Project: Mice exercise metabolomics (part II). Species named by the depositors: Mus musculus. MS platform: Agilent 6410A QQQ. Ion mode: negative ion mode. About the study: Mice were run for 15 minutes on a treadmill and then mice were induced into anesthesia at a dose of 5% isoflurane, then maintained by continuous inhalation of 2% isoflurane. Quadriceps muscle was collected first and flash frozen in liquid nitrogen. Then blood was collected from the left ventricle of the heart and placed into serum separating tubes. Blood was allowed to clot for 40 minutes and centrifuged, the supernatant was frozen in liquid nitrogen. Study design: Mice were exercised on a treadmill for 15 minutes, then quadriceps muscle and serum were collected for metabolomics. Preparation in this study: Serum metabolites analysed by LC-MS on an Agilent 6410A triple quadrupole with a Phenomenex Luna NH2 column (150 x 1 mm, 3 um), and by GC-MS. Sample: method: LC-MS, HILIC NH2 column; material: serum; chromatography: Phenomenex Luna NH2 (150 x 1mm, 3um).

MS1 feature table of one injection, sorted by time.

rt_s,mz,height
1225,248.978,1.4e3
1225,261.060,1.3e3
1225,162.846,1.3e3
1225,289.914,9.1e2
1225,501.269,9.0e2
1226,958.973,1.5e3
1226,332.920,1.5e3
1226,219.851,1.3e3
1226,212.938,8.1e2
1227,176.050,1.4e3
1227,299.826,1.2e3
1227,143.113,1.1e3
1227,156.951,1.0e3
1229,157.125,2.0e3
1229,255.825,1.6e3
1229,1033.988,1.1e3
1230,248.976,1.8e3
1230,636.017,1.1e3
1230,259.820,8.4e2
1230,395.871,8.2e2
1231,274.884,1.0e3
1231,134.896,8.4e2
1231,331.922,7.8e2
1232,257.821,2.0e3
1232,196.907,1.5e3
1232,638.032,1.5e3
1232,272.888,1.1e3
1233,257.928,1.8e3
1233,313.912,1.2e3
1233,186.975,7.6e2
1234,382.551,1.9e3
1234,297.828,1.6e3
1234,208.076,1.3e3
1235,287.913,2.3e3
1235,160.844,1.5e3
1235,199.807,1.3e3
1235,325.022,1.2e3
1235,290.911,1.0e3
1236,489.281,1.5e3
1236,143.109,1.5e3
1236,235.183,8.9e2
1237,880.023,9.3e2
1238,174.959,1.9e3
1238,249.039,1.8e3
1238,259.923,1.4e3
1238,477.264,1.1e3
1238,156.948,9.4e2
1238,221.844,9.1e2
1239,443.021,7.7e2
1241,193.057,8.9e2
1241,250.984,7.7e2
1242,194.913,1.8e3
1242,403.562,1.4e3
1242,272.891,1.1e3
1242,352.862,9.1e2
1242,195.039,8.3e2
1243,195.814,1.8e3
1243,414.543,1.0e3
1243,198.959,8.9e2
1243,449.291,7.9e2
1243,212.934,7.7e2
1244,249.042,2.0e3
1244,162.842,1.5e3
1244,299.822,1.4e3
1244,276.937,1.2e3
1244,806.989,1.0e3
1244,268.906,9.6e2
1245,173.962,2.4e3
1245,426.028,1.9e3
1245,311.914,1.3e3
1245,221.848,9.8e2
1245,397.868,8.6e2
1246,426.025,2.1e3
1246,297.826,1.7e3
1246,997.014,1.7e3
1246,311.909,1.6e3
1247,366.890,2.0e3
1247,283.266,1.7e3
1247,257.930,1.6e3
1247,134.900,8.7e2
1248,314.909,2.1e3
1248,255.828,1.9e3
1248,211.935,1.1e3
1248,477.269,9.3e2
1252,339.034,1.2e3
1255,134.904,1.0e3
1258,162.843,1.7e3
1258,276.934,1.1e3
1259,299.824,1.5e3
1259,461.271,1.2e3
1259,290.913,1.1e3
1260,221.847,9.3e2
1261,287.914,2.4e3
1261,440.874,1.2e3
1261,325.020,1.1e3
1261,477.267,1.1e3
1261,115.081,8.9e2
1261,331.922,8.7e2
1261,501.269,8.6e2
1261,397.865,8.1e2
1262,335.905,1.7e3
1262,157.126,1.6e3
1262,338.897,1.3e3
1262,433.298,1.1e3
1262,134.900,8.5e2
1263,257.823,1.9e3
1263,176.051,1.8e3
1263,332.925,1.1e3
1263,193.059,9.2e2
1263,209.069,8.8e2
1263,186.979,8.1e2
1264,310.906,2.5e3
1264,274.883,1.0e3
1264,444.246,9.3e2
1264,505.280,8.6e2
1264,352.860,8.1e2
1264,370.871,7.9e2
1265,313.910,1.2e3
1266,487.288,2.3e3
1266,261.062,1.4e3
1266,638.033,1.3e3
1266,248.979,1.2e3
1266,395.873,8.0e2
1267,274.888,9.4e2
1268,297.826,1.9e3
1268,449.293,8.7e2
1268,171.145,8.6e2
1268,212.934,8.4e2
1269,194.915,1.5e3
1269,260.926,1.0e3
1269,439.879,8.5e2
1270,487.285,2.0e3
1270,155.951,1.3e3
1270,339.036,9.2e2
1270,329.926,8.4e2
1271,433.302,1.2e3
1271,248.977,1.2e3
1271,272.891,1.2e3
1272,274.885,1.0e3
1272,814.098,9.1e2
1273,156.952,9.0e2
1274,635.359,9.0e2
1274,270.940,8.0e2
1275,287.919,2.4e3
1275,294.895,8.4e2
1277,259.925,1.7e3
1277,156.949,1.1e3
1277,209.069,8.3e2
1278,331.922,1.2e3
1278,290.909,1.0e3
1278,221.846,9.5e2
1278,488.280,8.1e2
1278,350.864,7.6e2
1279,191.024,2.5e3
1279,193.063,9.4e2
1280,197.812,2.1e3
1280,162.842,1.8e3
1280,311.913,1.5e3
1280,332.919,1.5e3
1280,134.898,1.1e3
1280,248.052,8.3e2
1281,196.909,1.5e3
1281,338.902,1.4e3
1281,325.025,1.3e3
1281,290.913,9.1e2
1281,370.876,8.3e2
1282,257.827,1.6e3
1282,461.274,1.0e3
1283,268.906,1.0e3
1283,439.884,8.4e2
1283,398.866,8.3e2
1284,209.942,1.9e3
1284,260.926,1.2e3
1284,192.074,7.9e2
1285,155.949,1.4e3
1286,297.830,1.7e3
1286,289.915,1.2e3
1287,285.101,1.2e3
1288,477.267,1.1e3
1288,442.871,1.0e3
1288,449.290,8.0e2
1289,249.042,1.9e3
1291,489.280,1.3e3
1292,314.912,2.1e3
1292,157.127,1.9e3
1292,196.907,1.5e3
1292,171.142,1.1e3
1293,337.903,2.0e3
1293,214.922,1.8e3
1293,257.828,1.6e3
1293,155.954,1.4e3
1293,160.848,1.3e3
1293,211.936,1.1e3
1294,335.908,2.3e3
1294,332.923,1.5e3
1294,199.812,1.2e3
1294,329.928,8.7e2
1294,504.287,8.4e2
1294,290.913,7.9e2
1295,318.892,7.9e2
